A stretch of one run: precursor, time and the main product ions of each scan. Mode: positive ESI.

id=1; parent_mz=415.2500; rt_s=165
No.	m/e	norm. int.
1	70.9950	97
2	140.9133	82
3	161.0412	91
4	208.1622	121
5	219.0998	999
6	220.1035	262
7	221.1116	85
8	233.0946	91
9	237.1124	171
10	248.9826	87
11	314.8879	83
12	336.9068	91
13	359.0855	87
14	413.2631	148

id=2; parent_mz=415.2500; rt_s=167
No.	m/e	norm. int.
1	114.0544	59
2	175.0883	65
3	182.0313	65
4	212.9121	61
5	212.9353	59
6	219.0977	999
7	220.1017	171
8	237.1133	91
9	242.9837	65
10	331.2216	59
11	359.1985	68
12	396.1645	61
13	413.1969	97
14	413.2625	121

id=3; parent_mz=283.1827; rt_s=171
No.	m/e	norm. int.
1	109.0671	166
2	122.0778	127
3	147.1198	125
4	159.0446	133
5	162.9712	199
6	181.0853	232
7	182.0903	125
8	189.0900	127
9	191.0737	133
10	205.1297	999
11	207.1015	127
12	225.0766	140
13	225.1113	314
14	281.1382	828

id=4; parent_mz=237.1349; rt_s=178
No.	m/e	norm. int.
1	134.9189	622
2	135.0804	672
3	143.0878	581
4	163.0762	999
5	165.9393	509
6	166.0957	500
7	177.0883	968
8	177.1669	509
9	181.0857	550
10	194.0757	530
11	211.0144	571
12	215.0372	571
13	217.0849	500
14	235.0963	642

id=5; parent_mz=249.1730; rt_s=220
No.	m/e	norm. int.
1	105.0704	262
2	129.0701	195
3	133.1016	232
4	147.0806	191
5	156.0922	200
6	159.0817	235
7	160.0872	169
8	161.1309	764
9	188.0815	293
10	189.0884	205
11	189.1277	999
12	199.1098	274
13	202.0990	249
14	217.1206	428

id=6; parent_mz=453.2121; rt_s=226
No.	m/e	norm. int.
1	147.0812	131
2	151.1247	94
3	231.0302	138
4	236.1641	122
5	239.0876	108
6	239.1609	999
7	240.1650	307
8	311.0322	148
9	316.0819	110
10	353.2677	113
11	356.8676	96
12	377.8826	101
13	392.1819	103
14	451.1887	110

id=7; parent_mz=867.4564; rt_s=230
No.	m/e	norm. int.
1	167.1052	54
2	227.0936	42
3	301.1862	47
4	341.4110	49
5	430.9066	43
6	432.0281	55
7	435.8752	53
8	437.1904	79
9	453.1655	999
10	453.2753	48
11	454.1695	350
12	455.1743	105
13	457.1689	58
14	487.2988	47

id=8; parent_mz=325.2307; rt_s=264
No.	m/e	norm. int.
1	74.0882	697
2	170.9630	773
3	185.0537	999
4	207.0440	697
5	215.9546	754
6	217.1935	886
7	221.1501	754
8	260.9682	773
9	277.2138	716
10	285.2734	735
11	285.3110	924
12	300.9169	697
13	306.3682	791
14	320.3671	867

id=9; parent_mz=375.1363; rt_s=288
No.	m/e	norm. int.
1	131.0863	102
2	159.1150	168
3	163.0755	280
4	168.0757	166
5	181.1117	100
6	187.1102	154
7	191.0661	205
8	218.1448	102
9	223.0960	812
10	224.0993	188
11	252.1324	337
12	273.2257	105
13	279.1522	109
14	373.1024	999

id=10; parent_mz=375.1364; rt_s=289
No.	m/e	norm. int.
1	135.0473	173
2	135.0816	202
3	149.0671	89
4	163.0738	240
5	171.0124	98
6	191.0702	117
7	223.0940	999
8	224.0982	470
9	247.1301	93
10	252.1351	513
11	253.1442	130
12	294.1905	127
13	373.0998	967
14	373.2620	99

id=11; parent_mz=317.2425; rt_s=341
No.	m/e	norm. int.
1	97.0720	142
2	143.0891	105
3	173.1255	125
4	196.1229	139
5	198.9534	114
6	271.2107	133
7	281.1919	144
8	291.9651	103
9	293.1496	103
10	298.0011	133
11	314.8849	108
12	315.1554	316
13	315.2248	999
14	315.3073	136

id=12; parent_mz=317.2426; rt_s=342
No.	m/e	norm. int.
1	163.1124	170
2	164.8325	183
3	225.0960	156
4	293.1122	187
5	315.1032	156
6	315.1565	178
7	315.1935	892
8	315.2234	999

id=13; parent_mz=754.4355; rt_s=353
No.	m/e	norm. int.
1	158.9703	457
2	294.1334	341
3	314.1358	395
4	321.1343	635
5	364.0197	480
6	392.1692	852
7	492.2208	999
8	529.2473	379
9	534.8797	449
10	556.2557	403
11	649.8953	348
12	666.2773	449
13	683.3096	534
14	692.3397	356

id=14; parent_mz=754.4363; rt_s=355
No.	m/e	norm. int.
1	194.0820	495
2	247.1588	531
3	321.1298	846
4	381.6521	441
5	385.1801	558
6	392.1690	999
7	482.8405	468
8	485.2267	531
9	492.2182	873
10	542.8530	459
11	556.2642	954
12	663.2910	468
13	683.3134	621
14	723.7927	549

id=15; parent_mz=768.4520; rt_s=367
No.	m/e	norm. int.
1	132.9874	378
2	235.2147	362
3	276.1416	362
4	291.2201	417
5	335.1428	716
6	385.1694	385
7	414.8336	378
8	420.2582	511
9	506.2354	999
10	623.3598	519
11	624.8065	378
12	697.3183	440
13	723.4342	433
14	766.5189	645

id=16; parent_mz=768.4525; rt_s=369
No.	m/e	norm. int.
1	161.0900	390
2	247.2121	635
3	288.9289	318
4	319.1929	318
5	335.1508	794
6	339.1906	305
7	385.1644	424
8	386.1871	371
9	406.1815	761
10	473.0303	311
11	506.2375	999
12	696.3474	424
13	697.3381	920
14	698.3500	675

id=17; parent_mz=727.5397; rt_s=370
No.	m/e	norm. int.
1	151.0742	656
2	218.1012	641
3	225.1192	641
4	284.1152	596
5	288.9255	582
6	342.9130	626
7	359.9760	596
8	371.1738	701
9	420.9031	596
10	465.1299	731
11	604.7737	716
12	641.3555	865
13	699.9059	626
14	724.5029	999

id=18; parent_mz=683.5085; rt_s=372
No.	m/e	norm. int.
1	103.0512	463
2	107.0817	475
3	217.0857	560
4	217.1593	487
5	218.0397	487
6	218.1219	536
7	226.9495	999
8	282.9828	560
9	315.1845	475
10	358.9048	536
11	420.1687	475
12	505.7671	512
13	606.7775	487
14	670.4297	646

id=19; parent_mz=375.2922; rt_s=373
No.	m/e	norm. int.
1	127.0450	184
2	150.9863	192
3	164.1099	159
4	171.0367	155
5	231.0490	151
6	248.1000	167
7	255.2410	159
8	292.0903	171
9	301.1413	999
10	317.7583	155
11	335.1634	175
12	335.7429	179
13	352.0498	171
14	373.1819	171

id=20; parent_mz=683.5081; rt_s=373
No.	m/e	norm. int.
1	164.0614	645
2	215.0818	544
3	216.0899	544
4	227.2083	493
5	296.8885	569
6	335.1226	569
7	339.1940	481
8	417.1922	595
9	430.9036	455
10	435.2230	531
11	616.1815	518
12	617.4293	455
13	629.8661	582
14	680.4998	999

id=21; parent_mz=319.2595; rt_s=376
No.	m/e	norm. int.
1	117.0697	259
2	118.0687	259
3	135.0771	289
4	280.0410	295
5	316.2275	247
6	317.2093	999

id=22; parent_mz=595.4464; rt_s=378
No.	m/e	norm. int.
1	111.0408	925
2	179.1122	833
3	224.1025	796
4	228.1213	925
5	289.1695	925
6	299.1144	851
7	317.2266	796
8	331.1770	870
9	341.2241	888
10	363.0679	833
11	389.2440	851
12	478.5742	925
13	509.2535	999
14	509.3003	870

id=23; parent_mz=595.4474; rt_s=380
No.	m/e	norm. int.
1	95.0841	661
2	170.1063	661
3	257.1572	951
4	273.1242	709
5	291.1151	661
6	347.1662	838
7	364.0581	628
8	375.2520	999
9	469.2510	709
10	481.7441	822
11	483.8911	628
12	511.1610	661
13	511.2780	628
14	574.9363	773

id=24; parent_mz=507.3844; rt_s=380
No.	m/e	norm. int.
1	155.0629	376
2	200.0971	403
3	312.9979	367
4	327.1781	376
5	377.1870	422
6	381.1836	624
7	421.2126	999
8	434.2273	477
9	447.1526	394
10	463.1409	376
11	467.2357	440
12	473.2037	449
13	479.2533	394
14	483.2303	468

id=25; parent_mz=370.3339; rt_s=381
No.	m/e	norm. int.
1	91.0546	88
2	125.0943	99
3	133.0863	151
4	151.1086	70
5	165.0900	223
6	183.1052	81
7	226.8725	86
8	227.1280	999
9	228.1327	390
10	312.9029	90
11	329.1718	96
12	331.1461	88
13	338.1210	99
14	350.0588	81

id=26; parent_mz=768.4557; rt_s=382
No.	m/e	norm. int.
1	226.9564	68
2	306.1317	109
3	309.8617	67
4	309.9808	61
5	361.0494	64
6	375.1914	65
7	375.2492	999
8	376.2478	86
9	430.9132	61
10	462.9695	65
11	492.8847	96
12	498.8761	72
13	661.0179	62
14	661.2073	62

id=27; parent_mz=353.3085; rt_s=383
No.	m/e	norm. int.
1	93.0720	145
2	119.9619	100
3	121.0638	490
4	127.1503	116
5	133.0882	227
6	147.0822	118
7	165.0902	570
8	166.1094	112
9	167.0984	98
10	227.1264	999
11	228.1274	155
12	230.1242	92
13	291.8929	112
14	351.2062	108

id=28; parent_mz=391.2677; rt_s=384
No.	m/e	norm. int.
1	135.0817	999
2	149.0242	948
3	166.0838	728
4	172.9915	982
5	198.9529	745
6	204.0972	762
7	273.2162	711
8	321.9257	728
9	330.9974	694
10	333.2496	643
11	349.0540	881
12	350.8968	609
13	389.1825	677
14	389.2499	694

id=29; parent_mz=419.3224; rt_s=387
No.	m/e	norm. int.
1	149.0316	821
2	165.0981	999
3	190.9676	767
4	204.0662	749
5	210.8767	803
6	222.9956	678
7	249.1153	910
8	254.1345	963
9	283.2609	910
10	290.1788	731
11	335.8635	785
12	350.3234	749
13	375.3034	731
14	415.0774	892

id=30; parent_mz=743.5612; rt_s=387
No.	m/e	norm. int.
1	189.1295	34
2	206.1210	35
3	247.0529	34
4	279.1894	32
5	375.2477	146
6	391.2240	999
7	391.3080	33
8	392.2274	191
9	392.3302	32
10	393.2251	120
11	403.9666	33
12	464.2082	39
13	584.9575	32
14	627.3019	33

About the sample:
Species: Cyanobacteria
Mass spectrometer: maXis
Preparation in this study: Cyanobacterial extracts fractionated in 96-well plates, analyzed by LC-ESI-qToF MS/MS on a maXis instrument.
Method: LC-ESI-qToF MS/MS, maXis
Project: Cyanobacteria
